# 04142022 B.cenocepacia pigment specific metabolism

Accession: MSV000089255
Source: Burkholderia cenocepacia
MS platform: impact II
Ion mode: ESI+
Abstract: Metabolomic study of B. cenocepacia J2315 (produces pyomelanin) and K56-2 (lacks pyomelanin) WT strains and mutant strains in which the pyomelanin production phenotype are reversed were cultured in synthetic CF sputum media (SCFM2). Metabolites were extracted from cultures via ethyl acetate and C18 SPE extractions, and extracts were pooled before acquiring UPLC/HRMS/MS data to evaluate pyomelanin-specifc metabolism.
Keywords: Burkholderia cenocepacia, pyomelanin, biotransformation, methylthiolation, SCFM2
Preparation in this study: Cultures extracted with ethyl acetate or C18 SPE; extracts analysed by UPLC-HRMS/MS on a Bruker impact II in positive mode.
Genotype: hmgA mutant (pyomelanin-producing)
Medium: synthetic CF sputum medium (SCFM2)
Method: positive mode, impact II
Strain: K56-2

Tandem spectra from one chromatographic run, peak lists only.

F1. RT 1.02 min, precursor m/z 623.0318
125.9922	10
289.9443	14
331.9538	22
393.9708	39
413.9753	16
415.9750	21
455.9884	24
475.9940	28
477.9904	33
540.0084	72
558.0162	32
623.0331	100

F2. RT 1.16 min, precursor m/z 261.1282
70.0646	7
84.0807	5
86.0963	12
107.0488	15
130.0655	8
132.0804	14
136.0762	15
159.0922	19
170.0612	9
245.1287	17
261.1299	100

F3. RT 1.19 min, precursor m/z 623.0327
269.9359	11
287.9467	8
289.9445	20
290.9278	11
309.9512	11
311.9475	8
329.9603	9
331.9546	22
333.9482	8
351.9608	19
352.9458	9
373.9660	9
393.9691	43
413.9786	31
415.9726	22
455.9899	28
457.9859	10
475.9953	30
477.9898	45
540.0068	72
558.0157	33
623.0321	100

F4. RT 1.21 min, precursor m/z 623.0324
125.9911	10
269.9387	10
287.9466	8
289.9444	20
290.9286	14
291.9396	10
329.9586	9
331.9556	28
333.9516	8
351.9607	19
353.9584	10
393.9707	46
395.9667	9
413.9767	31
415.9737	24
455.9863	28
457.9847	9
475.9931	32
477.9912	44
540.0068	85
558.0150	33
623.0320	100

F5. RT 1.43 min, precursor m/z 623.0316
267.9393	8
269.9365	10
287.9454	8
289.9440	19
290.9280	9
311.9482	10
329.9571	10
331.9547	23
351.9597	13
353.9551	10
393.9706	37
395.9650	9
413.9752	19
415.9723	19
455.9885	23
457.9811	9
475.9932	30
477.9893	40
540.0063	75
541.0103	12
558.0156	24
623.0326	100

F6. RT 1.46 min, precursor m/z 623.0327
125.9915	12
269.9378	11
289.9426	17
290.9267	10
291.9393	9
311.9469	10
329.9600	8
331.9546	25
333.9467	10
351.9585	17
353.9559	9
393.9702	36
413.9759	23
415.9721	17
455.9882	24
457.9835	8
475.9944	27
477.9900	35
478.9900	8
540.0066	78
558.0174	25
623.0319	100

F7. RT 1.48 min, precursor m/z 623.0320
125.9912	9
269.9380	10
274.9335	7
289.9451	15
290.9294	9
291.9386	7
311.9458	7
329.9630	7
331.9540	24
351.9596	13
353.9558	9
393.9698	30
413.9779	21
415.9739	21
455.9874	23
457.9858	11
475.9942	28
477.9883	31
540.0067	63
541.0088	9
558.0179	28
623.0325	100

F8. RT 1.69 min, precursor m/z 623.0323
125.9914	7
248.9812	6
269.9367	12
287.9481	7
289.9431	16
291.9394	8
329.9572	8
331.9543	19
333.9501	8
351.9617	15
352.9459	6
353.9550	7
393.9715	27
413.9749	16
415.9728	16
455.9877	20
457.9831	6
475.9945	26
477.9896	36
540.0060	65
558.0173	24
623.0314	100

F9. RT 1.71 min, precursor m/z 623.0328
125.9913	16
269.9387	10
287.9479	12
289.9441	22
290.9293	17
291.9391	14
331.9541	36
333.9514	11
351.9590	22
373.9628	11
393.9717	47
395.9669	10
413.9757	30
415.9728	34
455.9884	36
457.9844	11
475.9948	37
477.9895	52
540.0068	85
541.0086	12
558.0178	32
623.0316	100

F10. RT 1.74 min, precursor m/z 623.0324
125.9917	14
269.9368	15
274.9339	11
287.9481	11
289.9441	23
290.9277	11
291.9384	15
331.9539	35
333.9484	11
351.9615	19
353.9546	13
373.9657	11
393.9704	40
395.9683	11
413.9781	30
415.9728	23
455.9886	34
475.9947	35
477.9897	49
540.0070	88
558.0183	30
623.0323	100

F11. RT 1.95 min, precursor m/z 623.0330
125.9914	13
269.9380	12
274.9325	8
289.9425	18
290.9287	11
291.9402	10
329.9584	9
331.9543	26
333.9489	8
351.9593	20
353.9562	11
373.9640	10
393.9703	41
413.9780	23
415.9725	22
455.9875	30
457.9836	10
475.9932	31
477.9887	40
540.0061	85
558.0161	33
623.0318	100

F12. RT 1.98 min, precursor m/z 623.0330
125.9907	9
269.9381	13
287.9470	7
289.9447	18
290.9269	8
291.9400	8
329.9577	7
331.9533	27
333.9503	7
351.9601	18
353.9559	10
393.9697	39
395.9687	7
413.9769	24
415.9730	17
455.9880	27
475.9943	31
477.9909	39
540.0065	73
541.0064	9
558.0172	23
623.0308	100

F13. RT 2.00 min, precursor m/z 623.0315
125.9911	11
267.9426	7
269.9376	10
287.9498	8
289.9433	13
291.9405	13
329.9578	12
331.9538	24
333.9486	9
351.9606	15
353.9555	9
373.9630	7
393.9702	32
413.9774	24
415.9733	23
455.9899	27
475.9924	32
477.9896	44
540.0069	76
541.0087	8
558.0161	31
623.0327	100

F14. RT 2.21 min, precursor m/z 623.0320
125.9914	10
269.9373	11
289.9444	16
290.9276	6
291.9406	7
329.9590	7
331.9543	20
333.9500	7
351.9606	19
353.9577	6
373.9656	7
393.9714	30
413.9771	23
415.9720	14
455.9883	22
457.9834	9
475.9950	22
477.9891	29
540.0065	74
541.0086	8
558.0162	27
623.0315	100

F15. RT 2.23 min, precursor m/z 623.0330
125.9915	11
269.9365	9
274.9327	8
289.9442	14
290.9280	14
291.9396	10
331.9541	23
333.9495	9
351.9612	17
353.9561	9
393.9710	38
395.9658	9
413.9784	19
415.9738	19
455.9876	30
457.9833	9
475.9931	26
477.9901	36
540.0062	71
541.0105	8
558.0173	30
623.0316	100

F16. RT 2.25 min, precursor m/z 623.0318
125.9908	7
269.9378	12
289.9426	11
290.9266	8
291.9372	8
329.9571	8
331.9540	25
333.9484	8
351.9619	12
352.9456	8
353.9579	8
393.9693	35
413.9765	25
415.9721	17
455.9877	24
457.9862	11
475.9927	29
477.9891	44
540.0063	78
541.0085	10
558.0179	28
623.0300	100

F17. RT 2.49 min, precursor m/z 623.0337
125.9910	10
267.9421	8
269.9374	11
287.9473	10
289.9440	14
290.9283	9
309.9514	9
329.9578	10
331.9536	27
351.9605	17
353.9567	12
393.9711	36
413.9783	21
415.9716	29
455.9872	28
457.9842	13
475.9934	33
477.9904	40
540.0059	77
541.0116	9
558.0166	32
623.0319	100

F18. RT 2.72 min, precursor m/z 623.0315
125.9916	12
269.9356	14
274.9328	9
287.9475	10
289.9441	21
290.9289	16
291.9383	13
309.9545	9
329.9570	13
331.9535	24
351.9608	23
353.9571	15
393.9721	43
413.9778	27
415.9727	25
455.9890	29
475.9943	31
477.9882	46
540.0060	85
541.0101	15
558.0176	36
623.0320	100

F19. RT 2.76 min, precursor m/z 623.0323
125.9906	9
186.9624	7
269.9369	13
289.9420	16
290.9289	9
291.9391	10
331.9534	22
333.9498	9
351.9599	18
373.9661	8
393.9692	42
413.9761	21
415.9742	12
455.9872	25
457.9830	12
475.9932	26
477.9893	39
540.0051	71
541.0078	10
558.0164	24
623.0317	100

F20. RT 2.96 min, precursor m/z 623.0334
125.9916	13
269.9388	15
287.9482	9
289.9441	22
291.1454	18
291.9372	14
311.9503	12
329.9580	12
331.9530	28
351.9599	22
353.9558	9
393.9709	49
413.9790	26
415.9736	25
455.9895	40
475.9928	38
477.9905	57
540.0071	93
541.0110	14
558.0165	38
623.0314	100

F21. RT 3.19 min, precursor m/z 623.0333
125.9918	8
248.9802	8
269.9375	10
274.9330	7
289.9435	11
291.1460	10
311.9476	8
329.9594	8
331.9539	16
351.9597	11
353.9554	8
373.9649	8
393.9716	31
413.9765	21
415.9727	14
455.9877	21
457.9825	6
475.9943	23
477.9899	35
540.0073	62
558.0184	19
623.0311	100

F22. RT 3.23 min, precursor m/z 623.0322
125.9913	11
186.9624	10
269.9357	12
287.9471	13
289.9440	26
290.9264	11
291.1452	14
291.9398	17
331.9537	34
351.9614	26
353.9540	10
393.9710	54
395.9669	13
413.9777	29
415.9724	25
455.9882	29
475.9940	36
477.9900	49
540.0056	82
541.0095	12
558.0170	32
623.0325	100

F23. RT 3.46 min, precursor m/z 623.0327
125.9923	11
269.9372	16
289.9437	16
290.9268	12
291.1453	9
291.9413	10
329.9597	11
331.9535	25
333.9497	9
351.9617	21
353.9543	10
373.9648	9
393.9710	36
413.9764	23
415.9739	18
455.9874	28
457.9856	10
475.9937	30
477.9890	40
540.0067	75
558.0180	29
623.0327	100

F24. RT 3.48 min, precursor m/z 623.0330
125.9909	9
269.9384	12
274.9337	10
289.9435	16
290.9288	9
291.1439	10
331.9533	24
333.9503	9
351.9597	18
352.9451	10
353.9546	10
373.9649	10
393.9712	42
413.9763	24
415.9722	19
455.9873	25
475.9946	32
477.9891	41
540.0065	80
541.0066	11
558.0184	32
623.0319	100

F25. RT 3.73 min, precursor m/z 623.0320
125.9903	16
186.9627	7
267.9413	8
269.9375	11
289.9431	16
290.9279	8
291.9383	11
329.9587	10
331.9547	26
349.9647	8
351.9610	19
353.9564	11
393.9713	46
413.9790	26
415.9726	18
455.9865	31
457.9852	8
475.9935	36
477.9891	39
540.0059	83
558.0154	35
623.0319	100

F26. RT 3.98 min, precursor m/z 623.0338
125.9916	10
269.9381	11
287.9500	9
289.9431	15
290.9286	10
291.9377	12
292.9230	9
331.9538	27
333.9490	10
351.9600	23
353.9576	12
391.9762	9
393.9702	36
413.9772	27
415.9735	21
455.9871	26
457.9848	9
475.9931	32
477.9893	45
540.0063	78
558.0186	29
623.0311	100

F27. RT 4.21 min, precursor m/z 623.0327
125.9918	11
269.9362	12
289.9432	19
290.9278	13
291.9393	12
329.9565	9
331.9551	29
333.9494	9
351.9591	20
353.9539	9
373.9648	9
393.9715	43
413.9769	26
415.9739	20
455.9871	26
457.9836	9
475.9945	35
477.9886	45
540.0063	96
541.0079	15
558.0167	33
623.0322	100

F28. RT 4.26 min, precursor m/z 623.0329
125.9909	10
269.9371	11
274.9330	9
289.9435	21
290.9279	13
291.9390	11
311.9472	10
329.9593	8
331.9548	27
333.9488	8
351.9608	18
353.9571	9
393.9718	37
395.9687	8
413.9774	18
415.9736	17
455.9864	24
475.9937	26
477.9891	42
540.0066	79
558.0173	31
623.0306	100

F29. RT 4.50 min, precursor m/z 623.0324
125.9918	15
269.9363	12
289.9423	15
290.9277	10
291.9397	12
311.9482	9
331.9543	25
333.9500	12
351.9594	17
353.9600	12
393.9700	35
395.9676	10
413.9770	28
415.9730	21
455.9886	29
457.9823	10
475.9943	37
477.9900	41
540.0066	75
541.0081	11
558.0180	29
623.0322	100

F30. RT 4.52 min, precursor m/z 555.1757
86.0958	4
124.9912	100
143.0019	46
161.0121	11
211.0283	30
229.0386	20
247.0488	15
261.0078	7
297.0645	11
315.0757	10
383.1016	64
384.1039	9
401.1111	12

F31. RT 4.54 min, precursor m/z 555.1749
124.9907	100
125.9945	4
143.0018	40
161.0108	12
211.0276	34
212.0314	4
229.0385	35
247.0495	15
261.0085	7
297.0652	13
315.0740	12
383.1014	62
384.1046	12
401.1107	14

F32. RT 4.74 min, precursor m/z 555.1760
124.9909	100
125.9944	6
143.0013	40
161.0121	15
179.0229	4
211.0278	35
229.0383	24
247.0492	16
297.0654	15
315.0741	10
383.1014	68
384.1044	11
401.1118	14

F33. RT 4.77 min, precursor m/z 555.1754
124.9907	100
125.9948	3
143.0014	43
161.0127	14
211.0272	34
212.0294	3
229.0391	29
247.0498	17
297.0649	12
315.0760	8
383.1009	63
384.1050	9
401.1120	12

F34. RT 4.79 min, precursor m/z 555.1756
86.0966	3
124.9911	100
125.9946	4
143.0018	49
161.0127	13
211.0280	41
229.0384	26
247.0499	14
297.0640	13
315.0753	9
383.1013	60
384.1041	11
401.1125	13

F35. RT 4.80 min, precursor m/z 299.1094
84.0806	100
85.0851	8
124.9915	5
167.0155	8
168.0227	4
181.0319	15
213.0728	7
215.0190	30
299.1090	61

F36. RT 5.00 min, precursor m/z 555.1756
70.0650	3
84.0807	4
86.0964	6
124.9908	100
125.9941	7
143.0015	46
161.0119	16
173.1274	4
174.1320	5
211.0274	34
229.0392	31
229.1541	7
230.0409	3
247.0501	17
297.0634	13
315.0757	11
326.2062	10
383.1013	70
384.1045	10
401.1124	11

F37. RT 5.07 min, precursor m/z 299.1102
84.0802	3
124.9911	2
195.0630	6
211.1231	3
213.0731	11
299.1101	100

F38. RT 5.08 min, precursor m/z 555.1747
86.0959	3
124.9908	100
125.9946	3
143.0015	41
161.0119	10
179.0218	3
211.0276	35
212.0307	3
229.0388	27
229.1553	4
230.0419	2
247.0488	16
297.0644	13
315.0747	10
326.2082	7
383.1007	69
384.1054	12
401.1115	13
402.1151	3

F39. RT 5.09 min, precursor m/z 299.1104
84.0810	3
124.9904	2
195.0625	6
199.1244	4
211.1237	5
213.0741	10
299.1099	100

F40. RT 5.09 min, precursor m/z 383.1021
84.0802	5
124.9908	100
143.0016	47
161.0114	20
211.0280	28
229.0391	21
247.0499	12
297.0636	24
315.0771	15

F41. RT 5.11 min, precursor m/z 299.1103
84.0801	6
121.0764	3
124.9916	4
195.0630	5
199.1234	10
211.1240	12
213.0739	12
283.1446	5
299.1106	100

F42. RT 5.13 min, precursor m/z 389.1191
69.0334	5
84.0806	6
131.0081	50
217.0445	100
218.0475	10
235.0569	8

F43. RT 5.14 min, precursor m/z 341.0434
81.0455	4
123.0666	34
149.0240	5
187.0960	4
188.1028	6
215.0936	12
216.0994	11
231.0885	12
245.1031	5
297.0158	5
323.0143	29
324.0158	11
325.0123	59
326.0157	10
339.0450	53
341.0428	100

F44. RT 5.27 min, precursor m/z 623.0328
125.9914	14
269.9374	10
289.9428	16
291.9406	10
309.9500	6
329.9565	9
331.9542	23
333.9509	8
349.9606	6
351.9612	18
373.9635	8
393.9700	36
413.9760	21
415.9726	20
455.9885	30
475.9941	30
477.9898	39
540.0062	79
541.0083	11
558.0172	28
623.0300	100

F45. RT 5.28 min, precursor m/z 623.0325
125.9912	11
269.9379	10
289.9437	15
290.9286	10
291.9408	9
309.9526	9
331.9545	24
333.9495	10
351.9604	19
353.9554	7
373.9649	7
393.9701	41
395.9662	8
413.9763	27
415.9716	20
455.9872	27
457.9817	9
475.9937	32
477.9885	43
540.0052	75
558.0181	30
623.0309	100

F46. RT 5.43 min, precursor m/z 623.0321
125.9913	7
269.9378	14
289.9442	13
290.9266	9
291.9388	10
331.9543	21
333.9507	8
351.9592	18
352.9453	8
353.9565	7
373.9655	7
393.9702	29
395.9652	8
413.9781	22
415.9747	16
455.9874	28
457.9849	9
475.9933	28
477.9886	43
540.0063	70
558.0176	26
623.0325	100

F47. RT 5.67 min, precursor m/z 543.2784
84.0798	3
86.0958	2
127.0362	6
209.0784	42
210.0835	5
226.0903	4
227.0891	4
251.1241	5
253.1403	6
313.1259	100
314.1288	17
315.1350	4

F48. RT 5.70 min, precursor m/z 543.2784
86.0959	2
127.0363	4
209.0787	33
210.0807	4
227.0891	4
251.1259	4
253.1412	4
313.1260	100
314.1307	13

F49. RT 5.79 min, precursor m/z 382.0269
70.0641	4
171.0295	7
199.0244	39
211.9964	27
213.0023	9
227.0198	27
245.9840	18
261.0074	100
262.0094	18
263.0035	11

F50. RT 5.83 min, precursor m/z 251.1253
141.0913	1
207.1392	2
235.1338	2
251.1254	100

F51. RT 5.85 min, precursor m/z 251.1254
235.1326	2
251.1254	100

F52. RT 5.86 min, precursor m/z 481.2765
142.1590	2
251.1255	100
252.1285	15
253.1412	66
254.1444	3

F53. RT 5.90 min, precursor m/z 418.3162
142.1589	100
143.1623	11
188.1645	98
189.1675	10

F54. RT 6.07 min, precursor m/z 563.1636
123.0674	7
213.0039	12
261.1001	3
273.0241	4
291.1452	100
292.1479	15
563.1622	13

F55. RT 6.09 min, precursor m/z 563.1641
123.0662	9
213.0042	14
261.0991	3
273.0261	6
291.1453	100
292.1490	16
563.1628	16

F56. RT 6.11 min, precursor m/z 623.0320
125.9909	11
267.9421	12
269.9387	13
287.9481	11
289.9439	17
290.9278	12
291.1458	16
291.9385	10
331.9539	27
351.9604	19
353.9544	10
393.9710	46
413.9778	30
415.9734	26
455.9884	30
457.9860	12
475.9923	33
477.9885	56
540.0065	100
541.0087	11
558.0181	36
623.0316	99

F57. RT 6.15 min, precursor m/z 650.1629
167.0274	7
185.0377	11
187.0530	13
209.0379	10
216.0800	7
226.0632	5
227.0483	21
228.0802	8
244.0763	19
650.1605	100

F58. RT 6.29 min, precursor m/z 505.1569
123.0663	10
139.0210	2
167.0162	3
181.0318	8
215.0196	13
230.1166	3
245.1034	3
261.0988	5
275.1140	4
291.1452	100
292.1482	14
505.1564	6

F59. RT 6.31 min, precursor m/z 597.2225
124.9910	100
139.0070	10
143.0018	41
153.9955	12
157.0177	10
161.0126	9
167.0276	11
211.0274	25
225.0435	36
227.0482	10
229.0379	25
243.0546	29
244.0752	9
247.0503	14
261.0641	12
272.0686	9
311.0793	18
329.0913	13
411.1320	85
412.1362	16
429.1425	21
595.1351	12

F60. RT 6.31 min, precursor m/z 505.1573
123.0662	10
139.0215	2
167.0157	3
181.0318	8
215.0194	12
230.1164	3
245.1035	3
261.0981	5
275.1136	4
291.1448	100
292.1479	15
505.1563	6
